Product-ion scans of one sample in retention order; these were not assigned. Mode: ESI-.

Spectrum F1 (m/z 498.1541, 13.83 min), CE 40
Major [over 20%]: 412.1562 414.1313 438.1335 456.1420. Minor [up to 20%]: 130.8763 192.1170 227.9331 394.1436 460.8008.

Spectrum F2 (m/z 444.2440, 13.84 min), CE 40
Major [over 20%]: 444.2453. Minor [up to 20%]: 177.9050 201.8607 255.9337.

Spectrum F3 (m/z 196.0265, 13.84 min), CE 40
Major [over 20%]: 59.0142 73.9818 129.9017 132.0131 133.0097 176.0201.

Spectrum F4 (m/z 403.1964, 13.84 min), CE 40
Major [over 20%]: 303.1825 321.1922 403.1934. Minor [up to 20%]: 76.9702 94.9381 122.0241 124.1226 202.9517.

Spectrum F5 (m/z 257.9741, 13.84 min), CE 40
Major [over 20%]: 128.0251 129.0211 142.9254. Minor [up to 20%]: 130.0180.

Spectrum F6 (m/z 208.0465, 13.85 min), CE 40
Major [over 20%]: 59.0140 178.9111. Minor [up to 20%]: 54.7116 69.8425 109.9217 128.6923 156.3489.

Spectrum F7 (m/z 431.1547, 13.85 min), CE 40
Major [over 20%]: 55.9686 116.9289 142.9252 160.9362 431.1531.

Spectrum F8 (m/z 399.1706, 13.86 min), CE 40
Major [over 20%]: 154.9478. Minor [up to 20%]: 154.9181 154.9848 172.9583 363.1499 365.1282 381.1595 383.1381 399.1703.

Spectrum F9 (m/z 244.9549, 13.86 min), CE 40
Major [over 20%]: 142.9252 244.9551. Minor [up to 20%]: 126.0077 143.9254.

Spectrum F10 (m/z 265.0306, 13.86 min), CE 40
Major [over 20%]: 96.9604 131.0142 133.0094 265.0333. Minor [up to 20%]: 142.9259 221.0239 247.0193.

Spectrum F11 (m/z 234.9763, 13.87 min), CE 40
Major [over 20%]: 59.0140. Minor [up to 20%]: 89.9261 148.9393 190.9860 191.9846 207.9532 234.9765.

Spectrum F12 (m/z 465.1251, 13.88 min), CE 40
Major [over 20%]: 116.9285 421.1158 465.1266. Minor [up to 20%]: 61.9704 72.8957 98.0230 271.9647.

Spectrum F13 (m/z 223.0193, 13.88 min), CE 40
Major [over 20%]: 74.9907 89.0023 123.9076 153.9933 202.9543.

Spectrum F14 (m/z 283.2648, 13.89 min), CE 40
Major [over 20%]: 283.2648. Minor [up to 20%]: 283.1915 283.2321 283.3029 283.3561.

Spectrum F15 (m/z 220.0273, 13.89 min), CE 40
Major [over 20%]: 220.0272. Minor [up to 20%]: 74.9724 87.0069 88.0060 89.0026 91.1158 111.8993 117.9288 143.9256 151.1500 176.0198 202.0180.

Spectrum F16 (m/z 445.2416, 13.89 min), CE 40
Major [over 20%]: 399.2192 445.2399. Minor [up to 20%]: 98.0012 154.1853 299.2029 302.2792 302.3132 304.0694 318.3701 369.4342.

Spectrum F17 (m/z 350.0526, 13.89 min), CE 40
Major [over 20%]: 60.4102 90.2155 114.1759 166.4156 194.6176 218.0316 327.4069.

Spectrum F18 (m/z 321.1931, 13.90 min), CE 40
Major [over 20%]: 76.9703 303.1822 321.1927. Minor [up to 20%]: 74.9910 93.0016 94.9809 134.9944 136.9736 149.0104 150.9893 152.9686 161.0104 287.1513 304.1852 305.1615.

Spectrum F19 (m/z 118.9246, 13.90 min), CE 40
Major [over 20%]: 118.9246. Minor [up to 20%]: 99.9261 101.9243 102.9289.

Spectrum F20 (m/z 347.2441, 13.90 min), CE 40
Major [over 20%]: 52.2748 52.8955 59.0139 61.2908 62.5740 62.5781 62.7353 79.5798 80.2399 84.1462 86.6896 87.3447 104.3411 154.6217.

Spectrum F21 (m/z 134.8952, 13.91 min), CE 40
Major [over 20%]: 134.8950. Minor [up to 20%]: 72.0926 99.9259 120.9774.

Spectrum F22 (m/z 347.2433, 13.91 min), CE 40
Major [over 20%]: 53.9577 59.0140 87.8747 101.1377 106.0241 120.1064 228.1352 302.2728 302.3058.

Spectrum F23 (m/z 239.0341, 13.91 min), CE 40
Major [over 20%]: 59.0140 223.0288. Minor [up to 20%]: 95.9934 116.9285 128.0578.

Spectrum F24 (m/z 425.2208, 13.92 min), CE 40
Major [over 20%]: 54.3669 58.2342 60.0328 62.2192 104.4587 171.2674 298.7627.

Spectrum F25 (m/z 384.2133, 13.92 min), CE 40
Major [over 20%]: 59.0140. Minor [up to 20%]: 60.0173 61.0184 65.0303 324.1973.

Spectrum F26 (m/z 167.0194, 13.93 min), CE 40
Major [over 20%]: 77.9220 134.9926 147.0252 153.0041.

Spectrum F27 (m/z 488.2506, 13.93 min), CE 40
Major [over 20%]: 99.0600 104.0067 130.0174 131.0141 150.1169 219.8067 302.2824 444.2429 488.2484.

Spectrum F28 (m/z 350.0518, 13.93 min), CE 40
Major [over 20%]: 52.2111 60.8242 76.9707 215.6616 218.0316.

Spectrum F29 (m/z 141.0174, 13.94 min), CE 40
Major [over 20%]: 59.0139. Minor [up to 20%]: 75.5426 90.5344 127.2225.

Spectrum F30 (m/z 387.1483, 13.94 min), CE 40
Major [over 20%]: 116.9289 343.1392 387.1483. Minor [up to 20%]: 173.9455.

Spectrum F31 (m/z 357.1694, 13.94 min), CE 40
Major [over 20%]: 56.0486 61.7811 73.6622 90.5781 104.6171 129.9078 230.4813 236.5257 285.5757.

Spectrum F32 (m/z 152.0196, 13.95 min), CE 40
Major [over 20%]: 132.0132 133.0096 152.0196. Minor [up to 20%]: 129.0379 142.9463.

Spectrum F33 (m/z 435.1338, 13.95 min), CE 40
Major [over 20%]: 79.0514 85.8849 188.0650 247.0535 268.8715 405.1266 435.1333.

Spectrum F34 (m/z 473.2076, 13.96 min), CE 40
Major [over 20%]: 78.1008 111.9255 185.0887 226.0085 228.9303 308.0083.

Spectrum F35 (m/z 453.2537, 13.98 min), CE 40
Major [over 20%]: 59.0139 78.0549 101.1386. Minor [up to 20%]: 71.0062 132.1332.

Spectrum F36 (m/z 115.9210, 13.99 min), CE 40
Major [over 20%]: 99.9260 115.9210. Minor [up to 20%]: 99.9462 100.9263.

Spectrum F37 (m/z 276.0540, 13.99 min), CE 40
Major [over 20%]: 130.0177 131.0139 144.0332 145.0295 232.0472 276.0548. Minor [up to 20%]: 258.0441.

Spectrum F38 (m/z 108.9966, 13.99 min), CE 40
Major [over 20%]: 76.9703 94.9810 108.9966. Minor [up to 20%]: 60.9752 86.9707 90.9862.

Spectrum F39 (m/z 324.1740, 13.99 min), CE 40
Major [over 20%]: 288.1522 306.1598. Minor [up to 20%]: 63.8952 76.9703 78.9669 115.1309 136.9719 152.9679 153.9689 201.8370 208.9718 302.2799 304.1830.

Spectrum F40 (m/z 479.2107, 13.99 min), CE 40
Major [over 20%]: 479.2102. Minor [up to 20%]: 101.1375 116.9287 234.9875 392.4011 435.1331.

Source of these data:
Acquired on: Thermo Q Exactive HF hybrid Orbitrap
Study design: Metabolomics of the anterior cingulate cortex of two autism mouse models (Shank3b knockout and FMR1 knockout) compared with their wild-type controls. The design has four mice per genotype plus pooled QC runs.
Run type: pooled QC
This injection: material: Brain cortex; chromatography: Reversed phase; Thermo Hypersil GOLD aQ (100 x 2.1mm,1.9um)
Data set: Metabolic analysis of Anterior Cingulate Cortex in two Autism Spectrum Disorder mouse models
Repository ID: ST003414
